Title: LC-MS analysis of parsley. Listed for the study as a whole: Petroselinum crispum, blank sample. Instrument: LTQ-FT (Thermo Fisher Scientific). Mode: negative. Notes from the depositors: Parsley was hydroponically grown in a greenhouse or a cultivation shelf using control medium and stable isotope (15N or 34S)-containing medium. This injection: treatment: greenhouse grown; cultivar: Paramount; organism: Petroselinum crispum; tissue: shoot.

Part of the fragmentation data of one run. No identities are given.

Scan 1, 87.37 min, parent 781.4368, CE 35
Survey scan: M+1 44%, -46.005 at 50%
- <10%: 312.248 459.003 485.431 577.710 626.652 744.677
- 10-30%: 302.274 307.345 331.354 423.366 431.039 469.189 527.412 531.282 538.387 579.719 580.969 584.448 693.286 694.226 697.269 698.178 705.312 716.792 723.549 750.829
- 30-70%: 381.111 453.400 480.921 649.425 721.716 736.822 762.255 763.627
- >70%: 735.419 737.485

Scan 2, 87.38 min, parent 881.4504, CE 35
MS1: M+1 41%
- <10%: 707.226
- 10-30%: 419.862 447.386 487.469 532.410 540.046 545.929 614.316 646.424 708.203 756.111 760.344 763.519 764.901 804.032 820.470 822.577 846.076 852.172 861.668 864.302
- 30-70%: 531.262 778.770 802.400 815.380 818.108 824.263
- >70%: 764.232 838.024

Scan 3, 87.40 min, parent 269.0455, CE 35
- <10%: 150.988 177.095 181.075 183.179 197.091 209.230 210.187 212.908 224.214 226.185 253.144 265.076
- 10-30%: 149.021 223.072 227.110 241.114 251.048
- 30-70%: 201.046 214.088 225.106
- >70%: 254.165

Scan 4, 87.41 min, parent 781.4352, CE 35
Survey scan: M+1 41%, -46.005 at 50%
- 10-30%: 270.871 281.176 320.050 380.997 395.117 420.460 445.095 450.331 476.774 481.162 495.137 552.556 555.566 565.872 623.607 634.697 653.404 679.488 697.014 719.023 736.801 745.781 761.017 761.677
- 30-70%: 331.253 469.065 480.395 581.114 582.095 669.389 675.061 721.464 735.275 737.538 763.780
- >70%: 762.633

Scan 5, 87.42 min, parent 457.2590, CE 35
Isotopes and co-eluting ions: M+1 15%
- <10%: 255.279 325.296 351.325 355.062 356.439 367.416 370.333 371.260 381.261 382.749 395.261 397.252 410.951 421.227 437.360
- 10-30%: 163.031 311.171 413.470
- 30-70%: 439.420
- >70%: 144.997

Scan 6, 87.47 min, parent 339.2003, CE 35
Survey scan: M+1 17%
- <10%: 170.091 197.979 212.178 239.159 275.133 311.116
- 10-30%: 184.105 295.301
- 30-70%: 321.306
- >70%: 183.101

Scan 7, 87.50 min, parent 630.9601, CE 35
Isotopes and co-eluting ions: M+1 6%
- <10%: 311.360 368.892 429.288 435.424 441.530 515.288 551.743 582.319 592.347 600.971
- 10-30%: 198.924 200.054 319.143 351.120 430.963 448.392 456.292 474.664 540.026 551.045 556.365 581.317 586.590 589.455 600.321 601.884 608.702 611.978 612.886
- 30-70%: 381.157 481.027 563.187 583.963
- >70%: 280.846 330.908 585.206

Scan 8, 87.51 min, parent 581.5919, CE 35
- <10%: 214.157 218.988 242.123 319.353 386.400 403.463 407.253 435.349 449.276 467.464 473.403 477.148 493.410 497.399 498.100 513.297 519.547 521.204 523.412 541.164 543.820 547.556 548.701 551.782 559.176 565.739 567.572
- 10-30%: 331.194 381.128 503.456 534.945 537.591 545.583 564.716
- 30-70%: 281.111
- >70%: 563.430

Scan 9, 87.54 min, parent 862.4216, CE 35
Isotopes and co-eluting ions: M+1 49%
- <10%: 803.496 844.446
- >70%: 802.375

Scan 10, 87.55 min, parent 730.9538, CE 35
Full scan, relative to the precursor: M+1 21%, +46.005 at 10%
- 10-30%: 319.145 331.176 346.329 350.165 385.368 409.456 480.856 494.535 513.708 527.320 539.403 545.330 575.420 584.565 586.725 618.609 625.273 629.209 646.851 648.297 670.719 676.140 685.204 686.413 687.368 691.176 709.788 712.125
- 30-70%: 531.108 597.335 684.559 700.424 701.248
- >70%: 280.982 698.833 713.191

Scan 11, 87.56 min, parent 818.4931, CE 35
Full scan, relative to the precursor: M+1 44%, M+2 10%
- >70%: 782.540

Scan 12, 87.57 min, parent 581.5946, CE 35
- <10%: 168.962 286.787 319.042 327.283 388.327 391.157 408.037 417.410 451.676 462.459 479.676 491.437 496.701 497.359 507.907 512.949 518.949 523.120 536.354 540.444 545.545 561.180 565.481
- 10-30%: 281.074 331.215 381.280 521.449 535.319 537.287 564.691
- >70%: 563.353
